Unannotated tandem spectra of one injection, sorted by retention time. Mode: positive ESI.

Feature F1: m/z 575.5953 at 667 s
very strong (over 60%) | 270.315
medium (5 to 25%) | 186.226, 200.238, 228.267, 229.265, 271.319, 272.315
weak (up to 5%) | 83.912

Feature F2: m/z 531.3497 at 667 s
very strong (over 60%) | 270.315, 531.351
strong (25 to 60%) | 200.236, 256.300, 298.347
medium (5 to 25%) | 95.085, 115.934, 186.223, 200.201, 201.242, 202.256, 242.284, 271.322, 485.334

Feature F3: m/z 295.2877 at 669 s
very strong (over 60%) | 186.223
strong (25 to 60%) | 130.161
medium (5 to 25%) | 102.130, 131.165, 184.207, 200.239, 214.254

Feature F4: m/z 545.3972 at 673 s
very strong (over 60%) | 200.238
medium (5 to 25%) | 201.240, 270.315

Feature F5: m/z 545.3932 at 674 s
very strong (over 60%) | 200.237
medium (5 to 25%) | 201.240, 270.313, 271.316

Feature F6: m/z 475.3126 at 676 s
very strong (over 60%) | 200.235
medium (5 to 25%) | 201.238, 242.282, 473.300
weak (up to 5%) | 270.313

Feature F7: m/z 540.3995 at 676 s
very strong (over 60%) | 200.234, 270.313
medium (5 to 25%) | 107.087, 140.019, 145.090, 227.078, 247.233, 256.294, 440.840, 442.796, 459.815, 483.247, 493.417, 495.821

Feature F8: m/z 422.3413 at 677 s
very strong (over 60%) | 200.235, 256.296
strong (25 to 60%) | 186.222
medium (5 to 25%) | 110.093, 146.136, 149.109, 187.222, 188.133, 201.242, 213.898, 228.266, 242.287, 271.312, 296.103

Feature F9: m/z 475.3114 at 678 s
very strong (over 60%) | 200.235
medium (5 to 25%) | 201.237, 242.282, 270.313, 473.301

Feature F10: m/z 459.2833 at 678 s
very strong (over 60%) | 200.235
medium (5 to 25%) | 201.241, 228.269, 270.313, 271.319, 459.287
weak (up to 5%) | 85.110, 116.156, 145.997, 173.135, 457.301

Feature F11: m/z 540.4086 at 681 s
very strong (over 60%) | 200.237
strong (25 to 60%) | 270.314
medium (5 to 25%) | 93.075, 132.164, 200.992, 201.242, 224.097, 256.294, 265.248, 313.275, 313.310, 339.180, 439.848, 495.405

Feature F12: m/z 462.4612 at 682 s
very strong (over 60%) | 200.238
medium (5 to 25%) | 116.144, 201.240, 228.269, 270.315

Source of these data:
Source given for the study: environmental samples
Acquired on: maXis
Preparation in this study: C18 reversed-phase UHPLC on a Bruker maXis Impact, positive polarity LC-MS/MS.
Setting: cave
Material: bacterial isolate
Project: Cave Bacteria Metabolic Profiling
